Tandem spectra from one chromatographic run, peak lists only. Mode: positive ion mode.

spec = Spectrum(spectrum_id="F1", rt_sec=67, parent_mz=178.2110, masses=[158.9400, 159.9665, 168.9281, 157.9688, 131.9277, 106.0797, 160.8031], heights=[1.000, 0.130, 0.123, 0.096, 0.042, 0.035, 0.035])

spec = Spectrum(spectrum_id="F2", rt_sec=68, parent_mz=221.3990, masses=[190.9778, 202.9813, 201.1880, 203.1770, 123.0683, 189.0298, 159.0630, 180.0833, 133.0217, 201.9075, 172.9672, 174.0219, 203.9220, 186.1470, 110.9554, 153.9563, 149.0528, 131.0531, 176.9908, 217.0128, 192.0520, 165.1463], heights=[1.000, 0.990, 0.900, 0.888, 0.863, 0.788, 0.638, 0.524, 0.521, 0.492, 0.452, 0.416, 0.410, 0.398, 0.352, 0.307, 0.289, 0.281, 0.273, 0.222, 0.217, 0.205])

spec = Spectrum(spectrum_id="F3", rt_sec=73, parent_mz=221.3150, masses=[192.9873, 149.1567, 203.1292, 182.9592, 201.0818, 202.1466, 202.8965, 136.9855, 199.2094, 165.8966, 118.9590, 123.0369, 190.9755, 175.0139, 165.0840, 153.0793, 209.2407, 191.9707, 178.8963, 205.1776, 176.9904, 160.9903], heights=[1.000, 0.746, 0.732, 0.612, 0.608, 0.483, 0.481, 0.476, 0.470, 0.445, 0.283, 0.256, 0.255, 0.255, 0.249, 0.241, 0.228, 0.217, 0.195, 0.158, 0.124, 0.124])

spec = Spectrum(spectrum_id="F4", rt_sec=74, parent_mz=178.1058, masses=[158.9583, 158.0545, 159.9125], heights=[1.000, 0.117, 0.112])

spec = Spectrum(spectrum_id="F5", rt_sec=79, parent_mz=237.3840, masses=[219.0197, 218.0251, 193.0126, 153.0590, 191.0103, 219.9523, 167.1069, 181.1059, 189.0586, 131.0802, 175.0682, 176.9908, 146.9924, 151.0682, 123.1008, 176.1136, 162.0530, 135.1446, 217.0482, 156.0218, 220.9045, 195.0169], heights=[1.000, 0.267, 0.195, 0.134, 0.120, 0.080, 0.074, 0.068, 0.059, 0.051, 0.048, 0.047, 0.045, 0.042, 0.041, 0.039, 0.038, 0.037, 0.036, 0.033, 0.032, 0.031])

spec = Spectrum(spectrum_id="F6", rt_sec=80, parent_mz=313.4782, masses=[295.1617, 296.0853, 212.0332, 109.1395, 245.1785, 253.9207, 182.9907, 285.1066, 297.2036, 298.7723, 283.9836, 279.0796, 267.1259, 277.0259, 253.0880, 219.0699, 255.9941, 280.0632, 285.9590, 117.0580, 278.1155, 236.0845], heights=[1.000, 0.509, 0.431, 0.286, 0.266, 0.227, 0.193, 0.193, 0.193, 0.180, 0.171, 0.158, 0.157, 0.151, 0.148, 0.147, 0.144, 0.142, 0.141, 0.135, 0.125, 0.122])

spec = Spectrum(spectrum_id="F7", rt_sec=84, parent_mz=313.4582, masses=[295.1423, 297.2066, 295.9999, 155.9938, 245.0101, 109.1128, 135.9932, 279.1244, 206.0842, 232.0673, 307.2409, 236.0208, 151.0693, 269.9603, 191.9906, 276.1155, 311.0894, 166.9556, 179.0219, 125.1619, 145.0437, 221.2095], heights=[1.000, 0.865, 0.641, 0.603, 0.602, 0.589, 0.569, 0.539, 0.516, 0.429, 0.419, 0.371, 0.340, 0.336, 0.334, 0.318, 0.314, 0.309, 0.309, 0.307, 0.303, 0.298])

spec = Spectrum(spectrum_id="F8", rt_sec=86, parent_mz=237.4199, masses=[219.0298, 193.0054, 191.0551, 153.0388, 217.1894, 219.9641, 218.0612, 163.0502, 234.1414, 195.0017, 194.0025, 121.1154, 167.8776, 175.9631, 218.2498, 151.1097, 117.9907, 172.9774, 159.1469, 124.0012], heights=[1.000, 0.208, 0.183, 0.165, 0.140, 0.101, 0.076, 0.071, 0.060, 0.056, 0.049, 0.049, 0.046, 0.043, 0.043, 0.040, 0.038, 0.036, 0.035, 0.034])

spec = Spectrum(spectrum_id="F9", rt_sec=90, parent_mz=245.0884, masses=[227.0071, 215.1027, 217.0993, 186.2243, 201.0511, 120.0188, 216.0603, 225.1498, 185.1120, 224.8587, 197.0940, 198.9936, 187.0259, 171.0159, 150.9229, 165.0876, 173.0720, 200.2359, 172.0486, 159.0733, 209.0160, 169.0739], heights=[1.000, 0.677, 0.533, 0.417, 0.290, 0.267, 0.237, 0.190, 0.138, 0.123, 0.118, 0.113, 0.097, 0.096, 0.086, 0.086, 0.083, 0.080, 0.076, 0.072, 0.051, 0.048])

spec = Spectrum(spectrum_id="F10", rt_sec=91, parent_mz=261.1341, masses=[136.0685, 243.0368, 232.1260, 243.9760, 214.0641, 215.9361, 215.0314, 242.1029, 231.0436, 232.9865, 175.0851, 154.8967, 147.8805, 199.9905, 223.2093, 149.0842, 147.0658, 204.9437, 206.9594, 201.0958, 128.9798, 159.8030], heights=[1.000, 0.864, 0.418, 0.344, 0.214, 0.204, 0.201, 0.188, 0.182, 0.168, 0.165, 0.144, 0.122, 0.121, 0.117, 0.115, 0.115, 0.114, 0.113, 0.111, 0.111, 0.107])

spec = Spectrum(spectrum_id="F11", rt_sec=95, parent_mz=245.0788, masses=[215.0982, 227.0485, 186.2096, 225.1549, 217.0833, 120.0447, 184.9990, 173.1161, 199.0414, 208.9168, 201.1907, 226.0186, 209.1261, 201.0159, 216.1478, 187.1642, 199.9596, 155.0087, 171.8968, 196.9906, 162.8972, 232.8344], heights=[1.000, 0.659, 0.449, 0.255, 0.203, 0.173, 0.173, 0.147, 0.140, 0.138, 0.117, 0.114, 0.089, 0.089, 0.082, 0.068, 0.064, 0.060, 0.057, 0.054, 0.044, 0.042])

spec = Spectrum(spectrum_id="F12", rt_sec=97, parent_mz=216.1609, masses=[104.0905, 113.0795, 198.1138, 197.0266], heights=[1.000, 0.208, 0.149, 0.048])

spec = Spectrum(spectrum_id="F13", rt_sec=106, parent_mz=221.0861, masses=[202.0872, 193.1020, 111.0868, 165.0533, 137.1396, 173.0844, 191.0924, 141.1157, 203.0682, 177.1023, 204.8971, 175.1467, 121.0076, 159.0218, 193.7714, 178.0521, 132.9599, 106.0180, 115.9268, 161.0205, 107.0159, 200.9868], heights=[1.000, 0.664, 0.545, 0.450, 0.442, 0.339, 0.321, 0.309, 0.288, 0.209, 0.197, 0.196, 0.150, 0.134, 0.129, 0.127, 0.095, 0.077, 0.074, 0.046, 0.041, 0.035])

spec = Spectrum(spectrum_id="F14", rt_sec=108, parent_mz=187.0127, masses=[140.9448, 155.0886, 167.0113, 168.8344, 142.0218, 151.0216, 144.0553, 143.0215, 162.0821], heights=[1.000, 0.633, 0.468, 0.422, 0.410, 0.398, 0.329, 0.198, 0.143])

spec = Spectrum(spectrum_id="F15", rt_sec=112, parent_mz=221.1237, masses=[202.9379, 201.9160, 149.0301, 188.9281, 101.0695, 200.9458, 178.9875, 111.0587, 193.0217, 132.9865, 191.0147, 201.1033, 157.0837, 191.2181, 204.1144, 159.0517, 161.0519, 199.0834, 139.0743, 147.0217, 209.2041], heights=[1.000, 0.997, 0.975, 0.701, 0.677, 0.550, 0.543, 0.397, 0.285, 0.265, 0.181, 0.176, 0.160, 0.125, 0.081, 0.081, 0.079, 0.071, 0.070, 0.062, 0.040])

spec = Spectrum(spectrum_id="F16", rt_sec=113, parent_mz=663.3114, masses=[607.2722, 551.2369, 608.3397, 495.1958, 552.3301, 607.4484, 496.1735, 647.4284, 626.7416, 643.7262, 626.1756, 602.0736, 534.8187, 644.9612, 646.9907, 468.9594, 627.9091, 590.0240, 598.0308, 608.6367, 569.5225, 599.1422], heights=[1.000, 0.881, 0.400, 0.360, 0.335, 0.192, 0.161, 0.119, 0.110, 0.108, 0.095, 0.094, 0.087, 0.083, 0.080, 0.080, 0.077, 0.073, 0.070, 0.069, 0.069, 0.068])

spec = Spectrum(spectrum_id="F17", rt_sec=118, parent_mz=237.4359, masses=[218.9810, 193.0226, 153.0403, 190.9542, 218.1243, 219.9777, 123.1157, 137.0745, 235.7719, 209.9284, 175.9954, 217.8031, 111.0218, 203.2093, 121.0214, 167.0847, 191.1910], heights=[1.000, 0.407, 0.158, 0.110, 0.106, 0.104, 0.061, 0.056, 0.055, 0.054, 0.052, 0.049, 0.046, 0.042, 0.039, 0.036, 0.031])

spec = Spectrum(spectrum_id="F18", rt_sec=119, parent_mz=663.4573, masses=[551.2303, 607.3232, 608.3477, 495.1944, 552.2051, 627.9249, 646.2364, 496.2798, 612.1221, 607.6044, 652.4908, 599.1467, 644.8685, 644.2891, 616.7305, 608.0920, 631.7094, 634.5862, 572.8771, 601.0908, 655.6978, 660.5867], heights=[1.000, 0.985, 0.423, 0.340, 0.215, 0.109, 0.109, 0.092, 0.092, 0.083, 0.079, 0.077, 0.077, 0.077, 0.076, 0.075, 0.068, 0.063, 0.061, 0.059, 0.058, 0.056])

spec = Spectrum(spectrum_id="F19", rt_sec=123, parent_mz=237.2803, masses=[219.0276, 193.0504, 217.0632, 191.0530, 153.0218, 218.0168, 135.0637, 118.0680, 163.0529, 173.0216, 189.1367, 218.1765, 162.0606, 161.0452, 207.1101, 221.9594, 171.1357, 199.1156], heights=[1.000, 0.223, 0.151, 0.110, 0.081, 0.063, 0.060, 0.049, 0.048, 0.046, 0.041, 0.041, 0.041, 0.039, 0.037, 0.035, 0.033, 0.031])

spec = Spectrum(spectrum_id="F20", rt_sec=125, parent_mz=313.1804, masses=[223.0650, 295.2040, 278.1144, 236.0266, 251.9509, 277.1376, 294.9467, 294.0127, 257.2208, 253.9128, 297.0636, 293.0870, 190.8033, 286.1915, 279.1064, 237.1616, 275.0308, 271.1771, 261.2266, 177.0436, 183.2057, 296.0512], heights=[1.000, 0.853, 0.737, 0.625, 0.622, 0.616, 0.446, 0.421, 0.369, 0.367, 0.360, 0.319, 0.308, 0.301, 0.299, 0.289, 0.278, 0.275, 0.271, 0.257, 0.244, 0.240])

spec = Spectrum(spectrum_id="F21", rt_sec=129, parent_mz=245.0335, masses=[215.0900, 217.1048, 186.1584, 227.1080, 209.1458, 201.0244, 216.0776, 197.2236, 170.0844, 208.7770, 155.1960, 200.2200, 175.0634, 130.0215, 225.0888, 128.1717, 234.1168, 222.0842, 224.8621, 199.1960, 187.1985, 169.0532], heights=[1.000, 0.285, 0.272, 0.223, 0.194, 0.178, 0.141, 0.083, 0.071, 0.068, 0.067, 0.065, 0.058, 0.057, 0.055, 0.054, 0.053, 0.050, 0.049, 0.045, 0.044, 0.041])

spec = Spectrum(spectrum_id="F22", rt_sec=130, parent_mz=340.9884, masses=[322.0760, 321.0991, 265.1920, 279.1258, 149.1726, 316.7220, 312.2269, 109.0897, 317.9232, 221.0344, 323.1193, 120.0521, 271.2715, 309.0341, 297.1061, 245.1841, 252.1798, 324.1299, 241.2794, 314.9747, 123.0680, 315.9271], heights=[1.000, 0.699, 0.589, 0.530, 0.486, 0.401, 0.364, 0.353, 0.318, 0.308, 0.299, 0.299, 0.291, 0.286, 0.283, 0.281, 0.266, 0.238, 0.237, 0.237, 0.235, 0.233])

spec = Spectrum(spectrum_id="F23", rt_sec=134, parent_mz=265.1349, masses=[206.1185, 114.1115, 247.0582, 205.1164, 229.0989, 131.1074, 234.9857, 223.1567, 245.0235, 113.1054, 247.2673, 203.0341, 204.0728, 245.2705, 230.1172, 219.0570, 136.0397, 236.9483, 250.1200, 251.0292, 115.1550, 237.7762], heights=[1.000, 0.771, 0.652, 0.534, 0.527, 0.514, 0.431, 0.429, 0.286, 0.235, 0.231, 0.208, 0.186, 0.185, 0.138, 0.115, 0.112, 0.088, 0.085, 0.081, 0.076, 0.061])

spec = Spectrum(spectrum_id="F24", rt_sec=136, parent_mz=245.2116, masses=[215.1086, 217.0909, 120.0541, 225.0703, 201.0658, 197.0534, 209.0083, 216.0809, 221.0029, 227.1127, 225.9849, 149.0148, 187.2337, 226.9582, 136.0840, 173.1130, 223.0217, 182.9618, 221.8654, 163.1461, 199.1129, 184.9900], heights=[1.000, 0.619, 0.490, 0.443, 0.324, 0.217, 0.205, 0.155, 0.133, 0.127, 0.120, 0.120, 0.117, 0.113, 0.105, 0.103, 0.094, 0.093, 0.089, 0.089, 0.088, 0.078])

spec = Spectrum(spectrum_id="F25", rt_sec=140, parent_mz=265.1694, masses=[114.0416, 245.1195, 206.0603, 246.9987, 229.1052, 205.0219, 131.1094, 247.2334, 223.0564, 113.1340, 235.0122, 111.0954, 147.1407, 207.1327, 246.2343, 151.0219, 205.7940, 171.1107, 248.0151, 230.1009, 238.0528, 163.0419], heights=[1.000, 0.840, 0.815, 0.594, 0.569, 0.531, 0.447, 0.336, 0.305, 0.275, 0.239, 0.170, 0.152, 0.150, 0.124, 0.120, 0.119, 0.112, 0.100, 0.100, 0.081, 0.081])

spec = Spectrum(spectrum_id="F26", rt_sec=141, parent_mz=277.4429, masses=[243.0566, 258.9442, 207.0851, 241.1640, 234.1835, 262.9284, 135.0933, 167.0730, 260.1704, 246.0530, 259.2312, 118.0529, 231.8497, 163.0896, 232.0345, 179.1468, 226.1782, 188.1157, 148.9783, 253.9629, 188.9998, 170.9293], heights=[1.000, 0.765, 0.648, 0.610, 0.542, 0.437, 0.426, 0.401, 0.377, 0.353, 0.335, 0.333, 0.314, 0.293, 0.267, 0.262, 0.256, 0.241, 0.239, 0.239, 0.218, 0.210])

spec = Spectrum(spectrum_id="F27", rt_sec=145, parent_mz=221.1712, masses=[203.0907, 111.0830, 201.1366, 121.0529, 153.0360, 155.1156, 184.1780, 202.0334, 193.0755, 122.0736, 161.0840, 141.0213, 219.1764, 149.0205, 145.1398, 163.0799, 175.0171], heights=[1.000, 0.942, 0.626, 0.525, 0.489, 0.474, 0.417, 0.403, 0.346, 0.272, 0.230, 0.222, 0.117, 0.109, 0.067, 0.057, 0.047])

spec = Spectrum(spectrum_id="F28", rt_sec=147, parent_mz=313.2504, masses=[277.1073, 253.0718, 295.1569, 297.0970, 109.0767, 289.8974, 289.0001, 192.0959, 287.3110, 129.0898, 212.0462, 296.1070, 199.9081, 294.0679, 291.9925, 257.2365, 284.3031, 166.9593, 136.0065, 256.0444, 156.0827, 268.9508], heights=[1.000, 0.748, 0.748, 0.510, 0.487, 0.430, 0.322, 0.321, 0.316, 0.315, 0.297, 0.291, 0.288, 0.282, 0.268, 0.265, 0.255, 0.225, 0.222, 0.221, 0.216, 0.213])

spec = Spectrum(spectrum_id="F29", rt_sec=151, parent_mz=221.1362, masses=[111.0576, 201.9914, 203.0563, 191.0168, 135.1172, 175.1154, 143.0766, 191.9907, 158.9911, 193.1249, 165.0530, 147.1155, 201.0144, 156.0216, 137.0829, 163.0794, 157.0531], heights=[1.000, 0.392, 0.329, 0.201, 0.193, 0.181, 0.167, 0.166, 0.156, 0.132, 0.122, 0.120, 0.110, 0.063, 0.034, 0.032, 0.030])

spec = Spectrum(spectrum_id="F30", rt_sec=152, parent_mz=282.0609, masses=[265.2422, 247.1865, 208.0689, 263.1290, 245.1261, 202.0449, 248.0728, 262.1299, 180.0656, 135.0732, 149.0641, 246.1835, 205.0160, 236.9945, 177.1511, 187.1490, 121.1509, 132.9795, 151.0497, 108.9428, 196.0484, 264.1900], heights=[1.000, 0.822, 0.542, 0.485, 0.312, 0.282, 0.262, 0.236, 0.211, 0.210, 0.196, 0.172, 0.170, 0.159, 0.158, 0.155, 0.152, 0.150, 0.142, 0.135, 0.114, 0.107])

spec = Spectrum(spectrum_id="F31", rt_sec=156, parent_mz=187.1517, masses=[143.9280, 142.8700, 166.9582, 161.9062, 125.8374, 149.1779, 159.1154, 178.0843, 140.9761, 139.9826, 156.8640, 157.0667], heights=[1.000, 0.743, 0.559, 0.543, 0.540, 0.446, 0.434, 0.393, 0.349, 0.347, 0.213, 0.072])

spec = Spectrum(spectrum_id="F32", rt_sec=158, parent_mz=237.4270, masses=[219.0441, 193.0356, 153.0098, 190.9605, 171.0783, 179.2065, 178.2080, 157.1338, 123.1218, 203.1155], heights=[1.000, 0.360, 0.181, 0.139, 0.056, 0.047, 0.042, 0.038, 0.032, 0.032])

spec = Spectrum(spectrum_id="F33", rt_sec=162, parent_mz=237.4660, masses=[219.0256, 193.0221, 153.1057, 191.0049, 177.1042, 165.0511, 217.9016, 219.9835, 117.8722, 136.9762, 188.1100, 172.9441, 221.1138], heights=[1.000, 0.361, 0.130, 0.093, 0.065, 0.063, 0.057, 0.048, 0.046, 0.043, 0.038, 0.034, 0.033])

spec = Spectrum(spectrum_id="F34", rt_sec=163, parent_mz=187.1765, masses=[167.0585, 144.0844, 149.1182, 161.8340, 155.0186, 139.9907, 148.9274, 156.9900, 156.0521, 158.9243], heights=[1.000, 0.382, 0.379, 0.281, 0.180, 0.142, 0.134, 0.132, 0.091, 0.036])

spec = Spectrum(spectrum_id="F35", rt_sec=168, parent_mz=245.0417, masses=[215.0850, 225.0849, 217.0611, 227.1367, 187.2257, 216.1728, 120.1262, 203.1410, 209.1525, 200.9249, 200.2097, 226.0566, 183.1382, 215.8393, 218.8680, 201.0970, 170.9568, 123.0819, 221.7952, 189.1501, 196.9679, 203.9287], heights=[1.000, 0.831, 0.463, 0.458, 0.407, 0.399, 0.312, 0.259, 0.257, 0.244, 0.235, 0.226, 0.212, 0.181, 0.177, 0.156, 0.143, 0.131, 0.114, 0.102, 0.100, 0.093])

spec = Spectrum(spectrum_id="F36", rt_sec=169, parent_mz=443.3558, masses=[245.0494, 423.9796, 228.1449, 425.1353, 246.1085, 427.1180, 426.0183, 396.9697, 415.0273, 395.9041, 398.8625, 398.1105, 310.0563, 384.0762, 343.0439, 412.9013, 227.0594, 413.4620, 408.0716, 440.8007, 225.8977, 199.1328], heights=[1.000, 0.391, 0.366, 0.354, 0.316, 0.232, 0.225, 0.196, 0.177, 0.174, 0.146, 0.139, 0.137, 0.131, 0.129, 0.128, 0.126, 0.123, 0.122, 0.109, 0.108, 0.108])

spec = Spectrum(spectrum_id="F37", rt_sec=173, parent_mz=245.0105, masses=[215.0962, 217.0572, 216.0521, 227.1763, 225.1057, 226.0262, 201.1038, 183.1660, 209.0552, 198.0100, 242.2719, 203.9197, 226.7730, 173.1323, 185.0865, 189.0893, 131.1155, 217.2632, 108.0841, 120.0208, 191.1156, 198.9908], heights=[1.000, 0.531, 0.430, 0.354, 0.349, 0.280, 0.244, 0.179, 0.174, 0.170, 0.165, 0.163, 0.161, 0.159, 0.127, 0.127, 0.120, 0.112, 0.110, 0.109, 0.105, 0.102])

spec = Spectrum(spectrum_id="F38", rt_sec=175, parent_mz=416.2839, masses=[245.1022, 228.0583, 397.1045, 398.1812, 246.1043, 172.0720, 227.1155, 154.0788, 387.0212, 372.0986, 338.0294, 373.2413, 399.0520, 371.0274], heights=[1.000, 0.254, 0.191, 0.158, 0.137, 0.109, 0.072, 0.068, 0.044, 0.042, 0.040, 0.040, 0.031, 0.030])

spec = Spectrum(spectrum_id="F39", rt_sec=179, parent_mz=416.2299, masses=[245.0797, 228.0811, 246.1130, 398.0893, 172.1141, 397.1931, 229.1040, 154.0568, 387.1516, 227.1333], heights=[1.000, 0.330, 0.141, 0.084, 0.084, 0.077, 0.059, 0.038, 0.036, 0.031])

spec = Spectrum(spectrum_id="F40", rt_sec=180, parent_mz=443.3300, masses=[245.0978, 228.0593, 424.0646, 154.0591, 424.9883, 427.0133, 199.0775, 246.0813, 426.0480, 413.9516, 415.9344, 227.1707, 300.9286, 228.8625, 425.7940, 234.0669, 229.1133, 397.0484, 425.1761, 396.0284, 352.1399, 398.0965], heights=[1.000, 0.329, 0.162, 0.139, 0.139, 0.119, 0.101, 0.099, 0.099, 0.090, 0.088, 0.065, 0.061, 0.055, 0.055, 0.047, 0.044, 0.042, 0.041, 0.040, 0.039, 0.039])

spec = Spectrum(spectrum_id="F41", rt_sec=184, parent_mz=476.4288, masses=[459.0001, 439.9899, 458.0321, 428.0113, 460.0477, 411.0037, 429.0155, 441.0150, 412.0256, 457.0429, 445.9662, 429.9607, 447.9646, 400.0065], heights=[1.000, 0.561, 0.556, 0.538, 0.246, 0.201, 0.194, 0.149, 0.105, 0.094, 0.070, 0.066, 0.034, 0.033])

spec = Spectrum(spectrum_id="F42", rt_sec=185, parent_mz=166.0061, masses=[118.1898, 145.9297, 121.1146, 123.1751], heights=[1.000, 0.439, 0.344, 0.207])

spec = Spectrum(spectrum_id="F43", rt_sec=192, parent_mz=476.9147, masses=[459.0360, 458.0381, 440.0395, 460.0472, 427.9944, 428.9984, 457.0698, 441.0164, 411.0329, 442.1396, 411.9476, 431.1622, 439.0418, 430.0697, 458.5405, 461.1165, 412.9828, 446.9371, 432.2024, 413.9478, 294.1086, 415.2131], heights=[1.000, 0.545, 0.387, 0.292, 0.220, 0.197, 0.174, 0.130, 0.090, 0.081, 0.070, 0.067, 0.061, 0.054, 0.052, 0.048, 0.047, 0.045, 0.042, 0.042, 0.041, 0.041])

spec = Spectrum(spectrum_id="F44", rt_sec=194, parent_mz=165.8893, masses=[145.9121, 147.1250], heights=[1.000, 0.042])

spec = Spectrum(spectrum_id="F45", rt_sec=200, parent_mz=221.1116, masses=[151.9904, 203.0531, 176.0489, 145.1135, 190.9870, 111.0526, 161.1412, 163.0215, 157.1767, 121.0844, 175.1251, 164.9279, 204.9283, 135.0221, 131.0530, 147.0220, 109.0703, 149.0516, 171.9903, 160.1781, 178.0528, 200.8643], heights=[1.000, 0.846, 0.829, 0.796, 0.691, 0.672, 0.653, 0.575, 0.572, 0.469, 0.466, 0.435, 0.428, 0.406, 0.396, 0.392, 0.381, 0.376, 0.351, 0.307, 0.166, 0.164])

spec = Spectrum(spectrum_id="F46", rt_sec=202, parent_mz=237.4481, masses=[219.0422, 218.0078, 192.9683, 191.1681, 117.9710, 162.9824, 147.0371, 149.0099, 194.0328, 190.0596, 208.9526, 207.9462, 153.0676], heights=[1.000, 0.582, 0.208, 0.099, 0.065, 0.057, 0.051, 0.041, 0.040, 0.035, 0.034, 0.034, 0.033])

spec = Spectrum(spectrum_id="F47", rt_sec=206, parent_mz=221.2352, masses=[193.0528, 201.0585, 173.1629, 111.0260, 175.0190, 136.9771, 149.0741, 204.0843, 165.1666, 196.9594, 208.9904, 161.0146, 147.9281, 201.7713, 202.8356, 178.0532, 192.0836, 202.0191, 206.9273, 160.0525], heights=[1.000, 0.779, 0.643, 0.581, 0.527, 0.396, 0.386, 0.240, 0.217, 0.192, 0.153, 0.124, 0.111, 0.107, 0.102, 0.075, 0.069, 0.066, 0.055, 0.045])

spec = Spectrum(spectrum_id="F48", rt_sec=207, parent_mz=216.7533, masses=[197.0882, 113.0214, 153.0523, 139.0203, 135.0839, 179.0533, 187.0458, 200.9906, 159.0527, 122.9905, 170.9692, 189.0531, 109.0473, 171.1208, 212.8065, 179.9597, 121.0216, 151.0221, 115.0186, 114.0844, 170.0521, 195.9283], heights=[1.000, 0.369, 0.273, 0.189, 0.130, 0.128, 0.111, 0.103, 0.095, 0.093, 0.087, 0.084, 0.080, 0.074, 0.069, 0.069, 0.063, 0.059, 0.056, 0.046, 0.040, 0.038])

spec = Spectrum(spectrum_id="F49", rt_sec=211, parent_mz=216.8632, masses=[197.1215, 199.1344, 150.9592, 199.9591, 174.1393, 179.0535, 145.0844, 161.1467, 142.9906, 113.1155, 198.0576, 139.0218, 181.0221, 103.1155, 189.1456, 198.2139, 187.1453, 141.0518, 184.9276, 177.9167], heights=[1.000, 0.910, 0.782, 0.740, 0.702, 0.661, 0.603, 0.566, 0.513, 0.455, 0.368, 0.294, 0.256, 0.224, 0.191, 0.150, 0.137, 0.129, 0.118, 0.033])

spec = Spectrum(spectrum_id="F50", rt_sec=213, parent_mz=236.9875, masses=[219.0463, 217.0016, 193.0269, 218.0504, 153.0564, 137.0359, 190.9843, 161.0415, 151.0705, 177.0473, 209.0673, 206.9278, 133.1171, 179.0388, 139.1056, 175.0438, 158.9836, 201.0217, 192.1036], heights=[1.000, 0.586, 0.335, 0.165, 0.099, 0.086, 0.077, 0.063, 0.061, 0.052, 0.050, 0.050, 0.049, 0.042, 0.037, 0.035, 0.034, 0.033, 0.033])

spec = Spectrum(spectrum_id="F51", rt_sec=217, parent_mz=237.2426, masses=[219.0471, 217.0719, 193.0040, 191.0264, 218.0133, 201.0531, 153.0677, 179.1626, 190.0610, 206.9821, 159.1047, 121.1008, 189.1122, 176.9781, 136.9639, 220.1315, 131.0754, 232.8032, 163.1145, 195.9278, 176.1201, 148.9393], heights=[1.000, 0.518, 0.280, 0.202, 0.193, 0.096, 0.092, 0.083, 0.076, 0.061, 0.059, 0.057, 0.054, 0.052, 0.050, 0.050, 0.047, 0.039, 0.039, 0.037, 0.033, 0.032])

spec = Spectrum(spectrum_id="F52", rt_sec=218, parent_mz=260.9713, masses=[136.0991, 199.0722, 104.0732, 215.0017, 241.1090, 242.0409, 217.1039, 243.1031, 233.0139, 231.0444, 182.0255, 146.9904, 174.0699, 214.0840, 147.9592, 232.1379, 223.0214, 177.0180, 215.9277, 120.0347, 110.9593, 158.0216], heights=[1.000, 0.941, 0.704, 0.700, 0.691, 0.681, 0.615, 0.578, 0.481, 0.468, 0.449, 0.388, 0.372, 0.347, 0.337, 0.296, 0.284, 0.279, 0.272, 0.267, 0.262, 0.255])

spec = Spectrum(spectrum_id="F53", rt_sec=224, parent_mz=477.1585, masses=[458.0140, 459.0807, 460.0346, 430.0434, 431.0327, 413.0999, 413.9973, 458.1905, 402.0343, 461.0729, 415.0352, 441.0959, 432.0343, 291.9710, 418.1183, 401.0199, 417.8680, 404.0421, 442.9595, 417.0629, 419.0095, 448.1906], heights=[1.000, 0.840, 0.769, 0.582, 0.526, 0.426, 0.392, 0.367, 0.356, 0.325, 0.320, 0.316, 0.299, 0.282, 0.275, 0.260, 0.253, 0.230, 0.227, 0.192, 0.185, 0.184])

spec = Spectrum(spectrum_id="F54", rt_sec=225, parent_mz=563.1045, masses=[546.0481, 517.1831, 543.9868, 518.0864, 544.8649, 527.9348, 530.0809, 443.1153, 546.9586, 525.9415, 547.1738, 311.2148, 490.2191, 536.1561, 543.5278, 489.2919, 474.9690, 515.8042, 518.2781, 545.0895, 528.2717, 405.9910], heights=[1.000, 0.849, 0.605, 0.442, 0.408, 0.325, 0.318, 0.307, 0.304, 0.302, 0.294, 0.259, 0.258, 0.253, 0.247, 0.238, 0.221, 0.220, 0.219, 0.214, 0.212, 0.209])

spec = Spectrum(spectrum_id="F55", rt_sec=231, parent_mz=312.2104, masses=[177.0291, 145.0635, 188.0173, 117.0737, 177.9861, 146.0760, 175.0757, 189.0024], heights=[1.000, 0.696, 0.567, 0.098, 0.096, 0.076, 0.061, 0.049])

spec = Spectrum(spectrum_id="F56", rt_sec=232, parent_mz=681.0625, masses=[352.0554, 353.0201, 661.9869, 643.9005, 662.9849, 471.1015, 635.2104, 663.5554, 476.0461, 618.9804, 664.0189, 470.7652, 350.0607, 384.9906, 422.0858, 633.6785, 588.9285, 554.4603, 586.4592, 618.0041, 518.8344, 661.3647], heights=[1.000, 0.185, 0.177, 0.144, 0.124, 0.074, 0.070, 0.067, 0.063, 0.061, 0.057, 0.049, 0.046, 0.046, 0.043, 0.042, 0.042, 0.042, 0.040, 0.038, 0.037, 0.034])

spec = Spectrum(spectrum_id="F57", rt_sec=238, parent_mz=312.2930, masses=[145.0600, 188.0633, 177.0162, 293.0779, 294.0074, 279.0603, 283.1462, 294.9703, 178.0617, 175.0385, 267.0443, 265.0479, 254.2096, 116.9954, 166.8987, 292.7052, 199.1103, 114.0844, 283.9973, 222.8047, 276.9578, 275.0952], heights=[1.000, 0.837, 0.826, 0.505, 0.267, 0.261, 0.238, 0.136, 0.132, 0.126, 0.100, 0.090, 0.089, 0.079, 0.078, 0.078, 0.077, 0.071, 0.070, 0.068, 0.065, 0.063])

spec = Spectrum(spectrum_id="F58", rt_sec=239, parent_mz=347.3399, masses=[329.0598, 137.0538, 317.0832, 299.0554, 193.0254, 330.0557, 297.0182, 161.0653, 300.0449, 311.1716, 162.0459, 328.0900, 273.0627], heights=[1.000, 0.448, 0.375, 0.355, 0.299, 0.193, 0.100, 0.074, 0.060, 0.054, 0.049, 0.042, 0.035])

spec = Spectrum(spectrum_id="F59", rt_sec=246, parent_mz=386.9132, masses=[369.0554, 370.0745, 367.0831, 368.0959, 313.0389, 351.0806, 337.0160, 357.0744, 366.7094, 371.0438, 349.0300, 220.9331, 283.1086, 273.0522, 268.0786, 308.0930, 226.1083, 358.8447, 339.9482, 344.0021, 199.9908, 326.1154], heights=[1.000, 0.513, 0.488, 0.289, 0.243, 0.230, 0.222, 0.210, 0.182, 0.157, 0.145, 0.144, 0.141, 0.128, 0.127, 0.127, 0.123, 0.122, 0.120, 0.119, 0.117, 0.112])

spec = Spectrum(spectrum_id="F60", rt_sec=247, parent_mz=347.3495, masses=[328.9959, 330.0656, 328.1557, 311.0564, 311.9871, 286.0929, 301.0042, 269.0213, 261.1427, 193.0851, 327.9300, 316.1782, 318.9622, 287.0668, 318.0516, 226.1140, 299.9952, 230.0227, 272.9910, 303.0953, 329.1560, 290.1026], heights=[1.000, 0.663, 0.422, 0.393, 0.353, 0.337, 0.332, 0.302, 0.239, 0.223, 0.221, 0.209, 0.207, 0.194, 0.188, 0.182, 0.165, 0.164, 0.152, 0.147, 0.138, 0.132])

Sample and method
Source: Fungi
Mass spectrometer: amaZon X
Preparation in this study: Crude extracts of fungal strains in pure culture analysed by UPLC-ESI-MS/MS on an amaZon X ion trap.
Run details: material: crude extract of pure fungal culture; method: UPLC-ESI-MS/MS, amaZon X; setting: root endosphere isolate
Title: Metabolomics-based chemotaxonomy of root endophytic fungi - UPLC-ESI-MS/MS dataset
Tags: Endophytes, Fungi
MassIVE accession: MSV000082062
